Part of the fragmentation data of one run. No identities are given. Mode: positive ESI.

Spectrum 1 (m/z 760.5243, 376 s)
87.0401	30
99.0776	35
101.0933	26
108.0826	54
115.0740	28
117.0877	76
137.1053	47
157.1208	24
166.1269	44
175.1324	100
195.1472	15
200.1211	19
204.1552	45
224.1706	14
229.1444	12
233.1750	82
262.1965	41
291.2188	42
320.2383	18
349.2622	16
425.3102	13
483.3519	13

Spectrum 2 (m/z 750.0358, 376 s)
87.0420	61
99.0773	35
108.0828	54
115.0734	63
117.0870	100
137.1048	50
157.1199	50
175.1313	96
195.1448	34
215.1623	31
233.1761	72
262.1995	33
291.2171	45
367.1118	21
401.2878	65
427.3022	27
445.3159	39
447.2889	22
731.4935	72
746.1686	22
746.5494	20
747.5107	28

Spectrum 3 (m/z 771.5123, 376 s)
101.0922	20
115.0721	25
117.0895	37
157.1029	17
157.1194	18
175.1324	25
185.1156	17
186.1233	37
215.1453	54
233.1755	31
244.1647	29
273.1861	23
331.2282	24
389.2565	19
447.2896	40
505.3368	26
563.3789	26
621.4202	31
679.4604	26
767.5066	26
768.5067	33
771.5132	100

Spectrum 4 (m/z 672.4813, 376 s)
87.0413	21
99.0768	22
101.0923	18
108.0842	60
117.0873	100
137.1035	17
157.1197	22
166.1272	31
175.1305	41
176.1369	16
186.1244	27
195.1494	23
195.8057	30
196.1390	25
215.1493	31
233.1769	49
273.1922	18
389.2590	17
447.2890	16
505.3407	24
621.4210	18
669.5226	21

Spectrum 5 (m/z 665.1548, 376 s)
87.0401	30
99.0744	9
108.0837	35
115.0740	31
117.0884	100
137.1062	28
157.1197	12
166.1288	11
175.1330	54
195.1494	11
204.1518	12
233.1738	23
262.1933	11
291.2171	17
325.2029	14
349.2624	11
357.2670	19
365.1353	15
401.2853	15
437.2233	12
663.4076	11
663.4561	41

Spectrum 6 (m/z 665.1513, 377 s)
87.0412	19
99.0786	24
101.0913	22
108.0826	36
115.0725	29
117.0878	85
137.1057	67
157.1187	17
166.1269	24
175.1311	100
233.1762	59
262.1979	14
291.2175	42
349.2573	18
357.2627	15
365.1370	18
407.3059	14
551.3281	14
607.3933	18
662.4606	15
663.4648	47
663.5197	32

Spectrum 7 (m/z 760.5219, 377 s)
87.0391	23
99.0764	15
101.0935	28
108.0827	38
115.0727	52
117.0894	100
118.0920	12
137.1055	25
157.1229	34
166.1258	30
175.1318	99
195.1492	23
200.1211	30
204.1550	37
233.1737	72
258.1653	28
262.1958	28
291.2173	43
349.2516	13
367.2716	23
425.3101	21
757.5128	14

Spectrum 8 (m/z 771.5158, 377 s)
115.0723	17
117.0875	36
157.1013	15
175.1327	39
186.1226	47
215.1440	30
233.1737	17
244.1653	25
273.1880	23
302.2066	18
331.2262	18
447.2912	17
505.3332	30
563.3760	26
621.4210	21
679.4619	19
737.5060	15
767.5007	41
768.5074	33
769.5070	15
769.5433	15
771.5182	100

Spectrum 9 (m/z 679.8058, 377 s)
108.0808	7
115.0707	4
117.0860	6
157.1237	4
166.1274	5
175.1344	4
186.1255	5
215.1444	7
233.1739	5
247.8245	4
313.2024	4
337.1055	51
338.1120	15
351.2231	4
365.1363	100
366.1420	23
395.3647	4
409.2637	4
438.2860	9
466.3038	4
525.3548	13
677.5184	6

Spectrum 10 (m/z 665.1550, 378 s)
87.0399	27
99.0769	37
108.0829	72
115.0733	36
117.0884	100
137.1066	36
157.1218	39
166.1264	29
175.1322	72
176.1352	15
195.1493	25
204.1517	17
233.1748	69
262.1943	17
291.2187	25
325.1958	11
349.2569	13
357.2608	28
365.1413	11
607.3868	25
608.3928	12
663.4561	67

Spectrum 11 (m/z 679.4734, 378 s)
117.0890	5
118.0924	5
175.1304	8
267.1715	4
273.1962	5
302.2081	5
337.1064	41
338.1084	17
365.1381	100
366.1353	16
380.2463	8
380.7531	5
409.2631	6
438.2888	10
438.7883	8
447.2946	5
467.3091	9
496.3151	5
505.3333	6
525.8505	4
676.5374	5
677.4836	5

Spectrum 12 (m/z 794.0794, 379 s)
99.0765	24
101.0931	28
108.0836	39
115.0718	45
117.0897	95
137.1060	59
157.1207	27
166.1275	58
175.1329	100
176.1364	17
195.1487	14
204.1533	49
233.1761	77
262.1970	44
291.2178	51
320.2410	23
320.7373	13
349.2558	14
425.3177	14
445.3144	15
775.5411	18
792.5189	14

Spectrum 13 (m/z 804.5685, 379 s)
81.0279	32
101.0947	32
115.0724	65
117.0875	100
157.1028	45
175.1334	77
186.1244	85
215.1474	30
233.1749	65
244.1670	76
273.1891	75
302.2095	59
331.2282	39
447.2938	63
505.3306	59
563.3795	58
621.4145	44
737.4954	32
738.5226	33
795.5447	48
800.5446	29
801.5463	32

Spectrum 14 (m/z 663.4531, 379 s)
99.0763	20
101.0927	25
108.0843	71
115.0723	48
117.0891	94
118.0886	26
137.1085	21
157.1203	23
166.1242	25
175.1321	100
233.1747	54
291.2173	35
357.2617	44
439.2005	21
495.2688	52
496.2732	19
551.3226	40
552.3377	18
607.3860	59
608.3960	20
643.4520	19
663.4597	96

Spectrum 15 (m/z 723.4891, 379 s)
99.0784	21
108.0830	26
115.0740	15
117.0892	100
166.1270	38
175.1311	60
176.1364	12
204.1559	16
233.1750	19
309.2306	11
323.0873	13
349.2579	14
415.3177	12
425.3128	11
495.2681	30
551.3264	20
607.3905	43
608.3978	20
663.4553	93
664.4544	30
665.4625	16
685.4354	17

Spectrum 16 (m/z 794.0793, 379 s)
87.0398	11
99.0778	34
101.0931	21
108.0832	37
115.0733	35
117.0884	66
137.1038	33
157.1200	22
159.1384	16
166.1268	38
175.1314	94
195.1486	21
204.1540	46
233.1750	100
262.1960	48
291.2182	32
291.7213	13
309.2254	13
320.2397	11
349.2600	16
367.2701	13
483.3525	12

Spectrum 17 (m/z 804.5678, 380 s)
99.0778	40
115.0709	49
117.0879	78
157.1217	34
175.1324	64
185.1155	40
186.1221	95
206.1407	29
215.1428	100
233.1744	81
244.1663	76
273.1886	90
291.2212	29
302.2116	42
331.2331	33
389.2514	57
447.2919	63
505.3364	59
563.3736	64
679.4619	50
737.4959	51
800.5421	31

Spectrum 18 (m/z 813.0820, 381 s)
101.0900	6
115.0742	4
117.0898	11
177.1178	5
186.1208	5
244.1647	6
273.1898	5
302.2151	4
360.2525	5
447.2880	7
563.3801	13
634.5765	7
635.5845	5
652.5793	11
653.5956	6
679.4739	6
795.5513	4
809.6057	4
810.5701	4
811.5292	100
813.0884	19

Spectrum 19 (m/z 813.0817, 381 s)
115.0738	8
117.0873	17
157.1037	11
157.1193	12
175.1309	12
186.1234	16
233.1746	9
244.1674	14
251.1872	8
273.1832	12
389.2498	8
505.3352	9
563.3880	10
621.4177	10
652.5899	23
653.5954	10
679.4586	8
737.5066	8
795.5408	11
809.5933	8
811.5292	100
813.0822	40

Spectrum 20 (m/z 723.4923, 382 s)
108.0830	6
117.0883	9
166.1250	5
175.1313	10
233.1749	6
383.1447	5
439.2018	11
495.2667	29
496.2679	8
551.3286	43
552.3289	13
607.3919	46
608.3922	20
609.3901	5
663.4530	100
664.4534	50
665.4625	11
685.4334	20
686.4417	6

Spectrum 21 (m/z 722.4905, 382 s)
117.0887	9
137.1064	4
175.1322	11
233.1749	4
383.1399	5
439.2048	11
495.2657	21
496.2701	7
551.3273	28
552.3342	9
607.3916	38
608.3940	18
663.4553	100
664.4566	45
665.4606	10
685.4353	11
686.4395	4
719.5034	4

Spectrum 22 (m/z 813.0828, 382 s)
117.0879	7
157.1038	8
175.1294	17
186.1215	11
215.1467	14
233.1759	16
273.1873	15
302.2053	10
331.2186	9
389.2627	10
447.2930	16
505.3377	21
563.3752	14
621.4191	17
652.5875	19
653.5841	10
679.4617	9
737.5013	16
809.5691	7
810.6030	11
811.5309	100
813.0818	38

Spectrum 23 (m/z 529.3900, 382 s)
87.0421	12
99.0787	13
108.0836	76
115.0732	42
117.0885	100
137.1043	64
146.1108	7
157.1207	14
158.1305	10
166.1308	32
175.1324	34
195.1529	21
231.0513	6
233.1757	41
261.2220	6
262.2076	9
291.2054	9
299.2539	12
361.0715	6
367.2726	10
405.2513	5
527.2257	8

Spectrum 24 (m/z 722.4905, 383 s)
117.0872	5
175.1306	9
439.2041	9
495.2685	17
496.2784	4
551.3279	32
552.3324	11
607.3897	41
608.3942	17
609.4006	4
663.4543	100
664.4596	44
665.4606	8
685.4328	11
686.4341	6

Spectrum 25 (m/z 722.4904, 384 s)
108.0839	4
117.0891	8
175.1320	7
439.2024	7
495.2660	16
496.2680	7
551.3304	17
552.3348	9
607.3900	32
608.3948	15
663.4544	100
664.4587	46
665.4614	9
685.4317	11

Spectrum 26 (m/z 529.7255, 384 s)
81.0641	12
87.0415	30
99.0776	26
108.0831	100
115.0704	30
117.0877	76
137.1055	49
157.1240	11
166.1280	26
175.1315	82
195.1507	28
204.1485	10
215.1604	8
231.1684	12
233.1783	28
291.2165	14
292.2055	10
367.2714	15
425.3178	8
451.7852	9
510.5078	14
511.4957	15

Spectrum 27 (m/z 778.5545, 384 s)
83.0855	13
87.0397	46
99.0788	43
101.0934	15
108.0829	52
115.0735	45
117.0875	100
137.1038	25
157.1149	34
159.1385	14
166.1286	25
175.1314	61
231.1549	14
233.1750	74
291.2202	22
367.2626	15
407.2996	17
555.3588	20
657.4623	18
663.4566	17
775.5386	61
776.5286	39

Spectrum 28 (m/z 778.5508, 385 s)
87.0397	77
99.0762	25
108.0803	29
115.0725	62
117.0867	97
137.1040	23
157.1195	25
159.1350	30
166.1242	39
175.1326	100
203.1237	30
204.1541	25
233.1779	65
262.1963	30
291.2157	26
337.1073	28
349.2630	32
378.2750	23
774.5665	33
775.4605	25
775.5522	73
776.5353	78

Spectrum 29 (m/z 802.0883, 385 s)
99.0778	35
101.0923	32
117.0877	59
157.1032	48
175.1329	71
186.1239	81
215.1440	100
233.1754	47
244.1654	95
273.1865	84
302.2086	40
331.2284	31
389.2549	41
447.2961	57
505.3349	54
563.3768	47
621.4183	67
679.4569	49
737.5016	44
795.5401	35
798.5195	24
800.5366	82

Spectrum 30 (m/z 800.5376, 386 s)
99.0776	21
101.0939	20
117.0886	48
157.1196	28
175.1317	63
186.1221	79
215.1445	64
233.1734	31
244.1661	55
273.1882	54
302.2077	35
389.2524	34
447.2952	43
505.3377	54
563.3757	37
621.4152	24
679.4627	40
737.5039	31
795.5491	20
797.5162	100
798.5226	51
800.5334	83

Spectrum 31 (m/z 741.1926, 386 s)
117.0881	17
175.1342	12
225.0400	25
233.1790	20
239.0918	22
281.0484	18
299.0638	100
300.0654	20
355.0688	25
359.0295	41
360.0338	15
415.0333	26
416.0445	12
429.0917	28
430.0887	18
503.1104	35
504.0996	26
505.1137	15
551.3527	12
737.4971	11
738.5957	13
739.5589	14

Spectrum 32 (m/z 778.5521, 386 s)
87.0360	20
99.0772	53
101.0912	26
108.0828	68
115.0741	53
117.0892	78
137.1064	17
157.1201	45
166.1296	30
175.1303	49
191.1247	23
195.1464	34
233.1765	69
234.1764	26
291.2171	28
355.0743	44
371.1075	45
372.1051	17
445.1247	19
551.3438	18
775.5321	100
776.5334	47

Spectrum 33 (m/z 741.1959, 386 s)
117.0872	34
137.1044	18
175.1335	24
186.1198	24
204.1501	17
233.1740	18
239.0907	20
281.0544	24
295.1131	19
299.0603	100
300.0628	22
301.0624	22
355.0661	22
359.0301	39
415.0340	24
429.0901	78
503.1080	70
504.1116	37
505.1094	31
724.5771	18
737.5573	21
739.5604	25

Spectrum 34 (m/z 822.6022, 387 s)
97.0626	14
99.0757	17
101.0923	17
108.0837	41
115.0724	33
117.0870	69
118.0933	27
137.1039	40
157.1205	55
159.1351	25
175.1324	100
176.1353	20
204.1567	31
233.1762	61
262.1959	21
291.2213	42
320.2420	16
349.2584	36
367.2603	15
818.5647	18
819.5566	30
820.5676	36

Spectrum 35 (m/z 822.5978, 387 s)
99.0761	21
115.0740	32
115.1119	14
117.0881	72
137.1039	19
157.1210	33
166.1260	29
175.1321	100
204.1523	40
215.1687	14
231.1607	13
233.1737	96
234.1780	15
262.1936	54
283.2623	14
291.2181	59
320.2396	17
349.2629	16
367.2702	14
599.4352	12
819.5583	39
820.5930	27

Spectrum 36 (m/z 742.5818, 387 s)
117.0871	18
166.1243	13
175.1324	22
195.1453	17
233.1722	13
250.2535	14
262.2526	81
263.2547	16
299.0608	46
429.0839	22
503.1006	26
504.1001	16
532.5077	15
544.5071	48
545.5130	35
546.5215	16
562.5206	100
563.5202	62
724.5620	72
725.5760	74
740.5702	17
742.5803	30

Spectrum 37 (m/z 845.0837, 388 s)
81.0282	5
137.1051	5
159.1381	4
166.1321	6
189.1062	4
215.1490	7
273.1805	4
291.2213	4
323.0877	5
401.2820	5
489.3391	8
534.3976	5
737.5152	4
795.5492	5
841.5399	80
841.6300	8
842.1010	12
842.1517	8
842.5435	38
842.6088	8
843.5758	45
845.0806	100

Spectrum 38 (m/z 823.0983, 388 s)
87.0404	23
101.0947	23
108.0838	43
115.0708	25
117.0870	96
133.0816	15
137.1030	36
157.1188	18
166.1249	63
175.1332	100
195.1465	28
204.1526	41
215.1650	15
224.1681	22
231.1590	13
233.1761	86
262.1957	42
291.2182	61
309.2298	25
320.2426	15
425.3069	16
819.5537	24

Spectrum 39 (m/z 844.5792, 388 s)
117.0873	3
166.1292	3
175.1306	3
177.1642	2
186.1140	2
215.1570	2
302.2053	3
323.0906	2
389.2502	2
407.3071	2
447.2924	2
621.4144	2
622.4240	2
664.6331	2
679.4601	3
712.9139	2
737.5110	2
841.5391	45
842.1025	10
842.5460	19
842.6140	5
844.5773	100

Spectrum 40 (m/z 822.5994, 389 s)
87.0406	19
99.0765	21
101.0930	24
108.0829	40
115.0730	26
117.0888	57
137.1060	31
157.1205	29
159.1365	20
166.1258	31
175.1314	94
195.1485	28
204.1534	36
233.1749	100
262.1960	40
291.2149	44
291.7170	15
320.2422	16
349.2559	16
367.2680	13
407.3035	13
425.3126	14

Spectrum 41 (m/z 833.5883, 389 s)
101.0936	40
115.0765	42
117.0884	68
157.1042	36
157.1211	42
175.1337	77
186.1231	100
214.1389	50
215.1433	66
233.1776	40
243.1596	40
244.1655	79
273.1860	55
302.2075	65
331.2259	47
389.2541	48
447.2922	66
505.3299	41
563.3688	44
621.4184	60
679.4593	44
830.0503	35

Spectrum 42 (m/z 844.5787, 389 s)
99.0745	2
117.0862	2
157.1009	3
157.1224	2
175.1280	2
186.1248	2
215.1430	2
244.1678	4
302.2100	2
365.1337	3
445.3104	2
507.2678	2
561.3577	3
679.4591	3
834.0852	2
841.0989	3
841.5420	24
841.7062	2
842.1003	11
842.5463	12
843.0696	4
844.5812	100

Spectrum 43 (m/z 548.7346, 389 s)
87.0415	9
99.0782	20
101.0922	12
108.0833	72
115.0704	18
117.0887	100
118.0923	17
137.1049	33
157.1187	12
166.1280	7
175.1323	28
177.1632	6
195.1414	7
196.1281	6
233.1724	17
235.1885	7
262.7097	7
291.2200	7
309.2292	6
337.1083	9
442.3007	7
545.3509	6

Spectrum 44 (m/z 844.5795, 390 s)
87.0426	1
117.0882	1
157.1218	2
175.1367	2
186.1218	2
215.1456	2
233.1740	2
273.1872	2
331.2286	2
360.2544	1
445.2754	1
447.2933	3
499.3458	1
505.3398	1
621.4144	2
679.4637	1
841.0968	2
841.5383	13
842.1058	10
842.5472	6
842.6063	9
844.5790	100

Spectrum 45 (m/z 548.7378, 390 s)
79.0626	15
87.0397	22
99.0761	32
108.0837	97
115.0721	28
117.0876	98
137.1036	59
157.1234	21
161.1399	10
166.1250	28
173.1114	12
175.1316	100
195.1475	13
233.1724	25
234.1818	19
250.2551	14
291.1882	9
291.2186	14
309.2265	15
337.1037	35
425.3067	16
545.4141	13

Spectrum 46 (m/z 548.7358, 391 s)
87.0396	21
99.0782	15
108.0842	86
115.0745	11
117.0882	100
118.0885	5
137.1031	32
158.1259	8
159.1345	6
166.1266	15
175.1336	58
205.1592	6
233.1750	48
234.1775	8
262.1991	8
273.2118	7
291.2133	22
337.1112	8
367.2772	6
425.3127	11
426.3166	12
465.3506	6

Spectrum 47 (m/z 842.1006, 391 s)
99.0762	16
117.0897	12
157.1045	13
175.1293	20
185.1132	18
186.1225	26
215.1452	15
233.1760	23
244.1655	9
273.1851	23
291.2158	10
489.3443	10
503.3121	9
505.3290	14
561.3521	12
563.3770	17
621.4222	9
677.4435	10
737.5084	14
833.5844	22
839.6528	11
842.1011	100

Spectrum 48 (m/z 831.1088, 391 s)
99.0781	38
115.0733	55
117.0879	82
157.1217	44
175.1310	63
186.1237	100
214.1362	33
215.1447	81
233.1762	60
244.1656	89
273.1873	84
302.2070	59
331.2273	34
389.2588	41
447.2936	58
505.3370	48
563.3793	42
621.4161	60
679.4603	57
737.5050	37
795.5442	33
829.5543	64

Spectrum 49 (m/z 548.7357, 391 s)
87.0403	26
99.0770	21
101.0921	10
108.0827	87
115.0735	16
117.0880	100
118.0928	7
137.1052	60
157.1201	16
159.1343	7
166.1269	29
173.1167	6
175.1317	72
176.1366	7
195.1460	18
204.1549	10
233.1743	28
291.2172	19
309.2259	9
425.3108	11
483.3551	13
541.3901	6

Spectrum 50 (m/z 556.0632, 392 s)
81.0266	33
99.0768	27
108.0830	100
115.0738	16
117.0882	69
137.1039	42
157.1162	24
166.1288	39
175.1312	43
186.1222	49
195.1480	23
195.8041	31
215.1460	50
233.1761	30
331.2236	18
389.2508	53
390.2495	26
415.2550	15
425.3035	15
445.2879	21
447.3003	30
505.3280	35

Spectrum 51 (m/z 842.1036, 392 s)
117.0848	23
157.1125	20
175.1327	41
186.1251	39
215.1440	42
233.1784	15
244.1608	19
302.2110	19
309.2244	14
331.2047	18
337.1093	12
389.2558	18
447.2936	21
448.2962	14
505.3411	36
563.3771	17
603.4117	15
621.4163	31
622.4245	15
737.5073	36
795.5392	29
842.0997	100

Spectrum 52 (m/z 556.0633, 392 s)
81.0271	39
87.0404	41
99.0794	20
108.0830	100
117.0871	54
137.1057	48
157.1082	23
166.1272	56
175.1321	53
176.7881	32
186.1230	28
195.1504	39
195.8026	39
206.1384	18
215.1469	45
224.1715	25
233.1783	42
253.8448	18
264.1801	17
389.2488	28
447.3008	32
553.4389	19

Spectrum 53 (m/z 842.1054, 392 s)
101.0937	16
115.0722	18
117.0875	17
175.1332	22
186.1237	14
215.1486	20
233.1722	24
302.2134	14
331.2113	19
389.2447	19
445.2796	12
447.2914	22
505.3402	22
563.3776	16
564.3806	11
621.4143	16
679.4589	22
737.4922	17
795.5406	19
834.0918	12
839.6340	15
842.1020	100

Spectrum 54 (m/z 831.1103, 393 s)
99.0784	37
101.0929	39
115.0719	27
117.0879	62
157.1212	42
175.1318	59
186.1236	100
215.1446	70
233.1743	39
244.1662	67
273.1889	76
302.2055	56
331.2283	37
389.2546	48
447.2949	60
505.3379	51
563.3786	39
621.4159	37
679.4616	51
737.5024	51
795.5446	40
829.5561	61

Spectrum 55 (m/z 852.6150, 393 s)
99.0789	17
101.0946	23
115.0733	22
117.0889	48
137.1058	33
157.1207	41
175.1307	66
195.1474	17
204.1536	37
215.1658	18
233.1744	100
262.1991	35
291.2171	72
291.7256	19
292.2188	16
320.2331	18
349.2593	15
483.3610	17
599.4417	19
850.5609	22
850.6919	17
851.0641	24

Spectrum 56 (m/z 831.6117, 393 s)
115.0732	29
117.0891	76
157.1039	43
157.1176	32
175.1318	62
186.1239	100
215.1449	74
233.1748	51
244.1672	89
273.1859	98
302.2087	65
331.2254	37
389.2525	50
447.2950	64
505.3342	81
563.3757	47
621.4182	67
679.4608	66
737.5022	56
795.5446	43
829.5547	67
830.0571	84

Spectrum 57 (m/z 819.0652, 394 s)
87.0391	19
99.0769	28
101.0926	25
108.0829	64
115.0733	41
117.0881	80
137.1042	58
157.1209	29
159.1392	12
166.1259	51
175.1319	97
204.1541	44
233.1758	100
262.1958	60
291.2169	53
309.2284	12
320.2372	27
349.2595	25
367.2724	17
407.3019	10
425.3130	13
483.3521	14

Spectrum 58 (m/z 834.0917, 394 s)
99.0772	33
101.0928	34
117.0884	69
157.1210	31
175.1318	70
186.1236	85
215.1450	100
233.1740	41
244.1662	94
273.1873	87
291.2168	25
302.2084	56
331.2283	45
360.2516	30
389.2553	38
447.2948	48
505.3395	45
563.3769	40
621.4193	53
679.4601	37
737.5018	43
795.5460	29

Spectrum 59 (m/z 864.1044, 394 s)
101.0919	40
115.0729	49
117.0863	64
175.1316	49
186.1243	58
215.1486	92
233.1768	77
244.1665	100
273.1897	73
302.2079	51
302.7094	32
331.2283	91
360.2463	45
389.2583	49
447.2943	64
505.3351	59
563.3735	61
621.4199	62
679.4683	40
737.5018	38
795.5477	75
833.6060	35

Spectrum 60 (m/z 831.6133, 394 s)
99.0771	33
117.0890	86
157.1029	44
157.1191	43
175.1313	100
186.1233	81
215.1447	85
233.1752	59
244.1651	84
273.1877	81
302.2077	66
331.2301	39
389.2538	67
447.2970	82
505.3367	63
563.3747	86
621.4205	69
679.4587	79
737.5040	60
795.5399	51
829.5566	65
830.0540	77

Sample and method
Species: Homo sapiens
Acquired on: maXis
Sample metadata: material: skin; clinical group: healthy
Study: DrugMetabolism
Accession: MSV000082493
